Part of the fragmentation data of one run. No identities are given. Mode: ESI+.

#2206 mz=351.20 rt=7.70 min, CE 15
++ 5-25%: 140.11,169.08,169.11,202.97,207.03,237.50,255.10,299.18,307.14,307.15,351.20
+++ 25-60%: 168.10,313.12
++++ 60-100%: 306.14

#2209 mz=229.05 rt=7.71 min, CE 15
+++ 25-60%: 66.15,96.82,107.31,113.70,124.00,164.00,165.89,207.07
++++ 60-100%: 73.14,76.97,137.75,151.00,196.03,212.58

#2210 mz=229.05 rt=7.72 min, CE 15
++ 5-25%: 93.57,99.55,116.38,137.06
+++ 25-60%: 136.11,141.09,193.86,207.03,226.99
++++ 60-100%: 190.07,190.30

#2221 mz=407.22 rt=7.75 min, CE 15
++ 5-25%: 72.29,99.39,145.82,195.38,195.88,307.00,313.61
+++ 25-60%: 97.06,178.12,224.13,342.54,392.54
++++ 60-100%: 362.16,407.22

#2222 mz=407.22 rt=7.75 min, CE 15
+++ 25-60%: 157.09,196.14,206.12,225.13,233.95,269.18,269.19,321.15,330.89,359.73
++++ 60-100%: 224.13,362.17,407.22,407.23

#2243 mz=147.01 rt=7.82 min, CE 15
+++ 25-60%: 53.77,57.70,59.98,70.94,71.80,77.38,83.33,88.18,88.67,99.85,101.05,139.66
++++ 60-100%: 90.34,114.39

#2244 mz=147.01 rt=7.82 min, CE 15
++ 5-25%: 111.32
+++ 25-60%: 69.03,83.37
++++ 60-100%: 129.90

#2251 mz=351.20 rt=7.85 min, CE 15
++ 5-25%: 70.29,70.98,90.52,107.39,140.07,191.99,233.35,284.21,307.14,321.04,351.20
+++ 25-60%: 168.10,351.19
++++ 60-100%: 306.14

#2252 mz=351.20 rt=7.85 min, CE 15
++ 5-25%: 83.05,86.89,111.62,140.07,140.11,156.10,161.23,168.10,174.94,186.12,305.48,351.18
+++ 25-60%: 351.20
++++ 60-100%: 306.14

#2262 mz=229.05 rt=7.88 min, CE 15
+++ 25-60%: 96.58,115.16,137.86
++++ 60-100%: 87.73,87.99,109.23,114.29,120.99,130.13,141.35,162.91,208.56,209.97,212.81

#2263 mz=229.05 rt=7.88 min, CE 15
+++ 25-60%: 83.55,95.78,125.81,214.07
++++ 60-100%: 133.71,140.67

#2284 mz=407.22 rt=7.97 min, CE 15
++ 5-25%: 95.09,105.67,120.80,153.76,185.50,216.54,344.15,360.93
+++ 25-60%: 167.07,224.13,323.59,407.22
++++ 60-100%: 362.16,407.22

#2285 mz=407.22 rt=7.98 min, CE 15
++ 5-25%: 95.82,112.08,121.07,140.08,196.13,197.14,225.13,267.68,272.91,313.34
+++ 25-60%: 224.13,345.15,362.16
++++ 60-100%: 407.22

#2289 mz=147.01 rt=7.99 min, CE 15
++ 5-25%: 89.30,131.22
+++ 25-60%: 52.66,56.38,68.14,84.95,86.85,95.75,107.05,112.22,117.49,140.26,147.05
++++ 60-100%: 62.19

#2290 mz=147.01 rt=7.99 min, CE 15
++++ 60-100%: 85.08,144.39

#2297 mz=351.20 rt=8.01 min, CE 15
++ 5-25%: 57.88,74.84,83.05,205.11,217.70
+++ 25-60%: 112.08,140.07,186.11,192.60,216.10,307.14
++++ 60-100%: 168.10,306.14,351.19

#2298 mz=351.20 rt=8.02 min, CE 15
++ 5-25%: 50.33,124.02,157.07,168.29,188.36,244.06
+++ 25-60%: 69.03,140.11,168.10,225.11,306.13,351.19
++++ 60-100%: 306.14,351.19

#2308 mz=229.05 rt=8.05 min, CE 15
+++ 25-60%: 89.81,93.43,149.10,195.41,197.77
++++ 60-100%: 68.79,80.58,105.79,107.73,113.28,162.04,162.68,182.61,217.22

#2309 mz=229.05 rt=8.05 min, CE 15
+++ 25-60%: 135.25,198.86
++++ 60-100%: 105.07,127.17,127.68,167.29,194.16,197.18

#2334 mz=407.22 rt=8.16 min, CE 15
++ 5-25%: 61.56,121.07,133.95,146.09,155.06,231.80,252.18,302.04,321.15,343.35,364.30,365.20
+++ 25-60%: 362.17
++++ 60-100%: 407.22

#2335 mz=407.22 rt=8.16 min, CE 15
++ 5-25%: 98.06,191.96,226.14,321.15,407.36
+++ 25-60%: 107.09,151.06,206.12,224.13,269.19,344.15,372.22
++++ 60-100%: 362.17,407.22

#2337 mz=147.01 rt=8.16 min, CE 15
++ 5-25%: 61.09
+++ 25-60%: 51.69,68.17,70.93,95.75,105.40,105.79,108.32,108.92,129.93,135.84,143.47
++++ 60-100%: 74.22,111.10

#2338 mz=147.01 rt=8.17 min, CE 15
++++ 60-100%: 57.33,76.84,102.36

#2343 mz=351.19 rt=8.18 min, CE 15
++ 5-25%: 57.07,85.45,91.73,94.70,154.67,210.44,227.48,227.77,253.22,254.36
+++ 25-60%: 112.08,168.10
++++ 60-100%: 306.14,351.19

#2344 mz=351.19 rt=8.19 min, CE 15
++ 5-25%: 69.07,70.03,86.10,112.08,125.51,135.08,164.04,182.74,282.23,337.11,351.20
+++ 25-60%: 169.10
++++ 60-100%: 168.10,306.14

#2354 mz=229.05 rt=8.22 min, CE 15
+++ 25-60%: 55.98,64.50,75.61,75.94,77.78,79.27,120.61,126.35,157.91,168.82,192.57,196.26,203.05
++++ 60-100%: 117.45

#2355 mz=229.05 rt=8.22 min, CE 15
++ 5-25%: 79.03,105.19,140.61,208.32,211.16
+++ 25-60%: 149.73,204.09
++++ 60-100%: 110.18

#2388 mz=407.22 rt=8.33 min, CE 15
++ 5-25%: 53.10,150.40,196.13,261.30
+++ 25-60%: 91.75,93.19,121.07,126.74,187.44,230.63,318.58
++++ 60-100%: 224.13,362.16,407.22

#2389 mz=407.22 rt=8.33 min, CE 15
++ 5-25%: 97.06,153.06,174.94,189.89,303.26,345.16,364.15,389.22,390.22
+++ 25-60%: 147.69,224.13,362.17,363.16
++++ 60-100%: 362.16

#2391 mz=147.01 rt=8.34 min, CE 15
+++ 25-60%: 65.13,73.98,84.50,95.74,116.59,129.80,131.42
++++ 60-100%: 50.44,74.16,93.06,97.64,110.58,124.06,143.42

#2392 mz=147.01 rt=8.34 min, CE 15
++++ 60-100%: 93.12,108.83,109.89,119.06

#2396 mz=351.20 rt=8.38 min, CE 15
++ 5-25%: 68.33,80.06,138.99,140.11,168.10,168.10,168.38,186.11,187.27,196.58,278.82,307.14
+++ 25-60%: 351.20
++++ 60-100%: 306.14

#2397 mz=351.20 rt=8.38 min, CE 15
++ 5-25%: 65.06,78.99,140.11,140.11,167.05,213.16,300.17,307.13
+++ 25-60%: 112.08,140.07,168.10,186.11
++++ 60-100%: 306.14,351.20

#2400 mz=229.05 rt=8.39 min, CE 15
+++ 25-60%: 79.22,110.95,114.03,117.15,123.45,149.06,161.29,163.01,164.39,189.64
++++ 60-100%: 54.37,57.67,87.14,138.72

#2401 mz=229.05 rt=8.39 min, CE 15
+++ 25-60%: 147.93,161.63,178.69,179.43,188.14,203.39,226.76
++++ 60-100%: 141.43,220.10

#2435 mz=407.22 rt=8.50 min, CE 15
++ 5-25%: 96.44,146.08,246.08,263.89,379.98
+++ 25-60%: 51.90,53.84,109.66,166.78,225.13,336.86,363.17,407.22
++++ 60-100%: 362.17

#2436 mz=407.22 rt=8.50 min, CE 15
++ 5-25%: 77.82,112.08,139.07,217.06,347.16,364.16,365.29
+++ 25-60%: 98.06,196.13,224.13,346.75,362.16,363.16
++++ 60-100%: 407.22

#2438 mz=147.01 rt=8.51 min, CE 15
+++ 25-60%: 55.35,57.01,71.84,72.77,78.09,79.59,85.79,103.00,106.61,106.95,135.11,138.94
++++ 60-100%: 106.59,114.22

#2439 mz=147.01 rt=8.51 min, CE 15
+++ 25-60%: 52.79,108.33
++++ 60-100%: 70.29,116.82,134.95

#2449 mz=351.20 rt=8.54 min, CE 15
++ 5-25%: 84.03,169.11,175.66,186.12,303.71,307.14,307.16,327.28,351.19,351.20
+++ 25-60%: 112.08,140.07,198.61
++++ 60-100%: 306.14

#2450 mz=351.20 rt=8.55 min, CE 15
++ 5-25%: 70.61,98.10,100.08,112.18,140.11,161.03,188.12,305.13,307.14,307.15,313.13
+++ 25-60%: 168.10
++++ 60-100%: 306.14,351.19

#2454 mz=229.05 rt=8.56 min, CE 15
+++ 25-60%: 55.10,56.92,57.53,62.71,72.18,90.59,108.52,119.56,123.61,130.18,158.40,213.98
++++ 60-100%: 157.41,168.10

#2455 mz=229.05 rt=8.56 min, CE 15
+++ 25-60%: 70.28,166.09,175.82,229.09
++++ 60-100%: 76.95,176.61

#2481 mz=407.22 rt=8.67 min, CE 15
++ 5-25%: 77.43,99.49,189.06,279.00
+++ 25-60%: 129.85,134.88,224.13,240.18,242.14,256.93,311.00,407.22,407.23
++++ 60-100%: 362.17

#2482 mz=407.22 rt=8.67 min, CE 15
++ 5-25%: 112.08,178.12,189.00,192.14,206.12,224.13,225.12,344.16,345.15,363.16,373.64
+++ 25-60%: 196.13,362.16
++++ 60-100%: 407.22

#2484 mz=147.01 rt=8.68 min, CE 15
+++ 25-60%: 64.22,67.22,68.84,77.74,101.78,111.24,129.44,130.70,133.41,139.11,144.48
++++ 60-100%: 69.60,141.79,141.87

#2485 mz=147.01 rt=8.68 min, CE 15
+++ 25-60%: 80.77,90.57,125.99
++++ 60-100%: 118.04

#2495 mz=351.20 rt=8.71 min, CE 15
++ 5-25%: 67.55,84.04,84.08,134.15,163.91,179.04,186.11,275.12,306.16
+++ 25-60%: 112.08,307.15
++++ 60-100%: 168.10,306.14,351.20

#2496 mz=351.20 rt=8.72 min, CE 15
++ 5-25%: 78.98,86.10,121.61,135.58,140.07,140.11,168.10,179.03,267.69,284.62,327.80
+++ 25-60%: 168.10
++++ 60-100%: 306.14,351.19

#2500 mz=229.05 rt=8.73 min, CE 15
+++ 25-60%: 52.31,81.66,83.98,90.29,125.45,153.24,175.15,179.77,194.18,197.40,201.72
++++ 60-100%: 140.21,143.64,189.27

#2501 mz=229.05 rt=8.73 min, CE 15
++ 5-25%: 92.84
+++ 25-60%: 53.73,62.32,108.61,121.10,123.46
++++ 60-100%: 66.44,114.95

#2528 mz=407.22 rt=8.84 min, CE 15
++ 5-25%: 138.09,167.36,270.19,333.12,383.83
+++ 25-60%: 121.07,160.50,178.12,196.13,278.50,363.17
++++ 60-100%: 224.13,362.16,407.22

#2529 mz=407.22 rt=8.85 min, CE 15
++ 5-25%: 97.24,112.08,139.08,225.13,344.15,362.15,407.18
+++ 25-60%: 77.04,167.07,196.13,363.17
++++ 60-100%: 224.13,362.16,407.22

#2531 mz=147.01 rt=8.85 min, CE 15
+++ 25-60%: 50.37,55.15,75.91,101.90,108.94,113.97,114.95,122.54,128.51,128.98,144.78
++++ 60-100%: 50.32,85.09,100.70

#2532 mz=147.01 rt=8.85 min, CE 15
+++ 25-60%: 131.91,141.87
++++ 60-100%: 100.34,118.07,135.95

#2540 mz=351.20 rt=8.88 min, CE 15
++ 5-25%: 95.23,103.27,111.81,130.83,137.49,137.61,141.07,255.93,258.75,274.05,307.14
+++ 25-60%: 168.10,351.19
++++ 60-100%: 306.14

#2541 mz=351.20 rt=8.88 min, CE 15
++ 5-25%: 112.08,136.04,139.78,168.11,286.26,307.14,308.14,327.13,328.07,331.69,351.19
+++ 25-60%: 168.10,351.20
++++ 60-100%: 306.14

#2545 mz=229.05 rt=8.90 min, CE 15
+++ 25-60%: 50.00,63.51,69.34,75.60,88.39,100.28,154.86,190.41,215.73
++++ 60-100%: 60.64,61.76,83.00,145.39,228.88

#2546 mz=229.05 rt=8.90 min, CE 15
++ 5-25%: 52.13,79.84,86.60
+++ 25-60%: 107.57,109.30,126.09,164.09,220.84,229.05
++++ 60-100%: 93.06,120.34,218.55

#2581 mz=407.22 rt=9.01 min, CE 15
++ 5-25%: 62.89,111.27,139.08,168.99,180.10,191.01,321.14,348.92,366.81
+++ 25-60%: 181.95,224.13,363.17
++++ 60-100%: 362.16,407.22

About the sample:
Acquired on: Waters SYNAPT G2-S
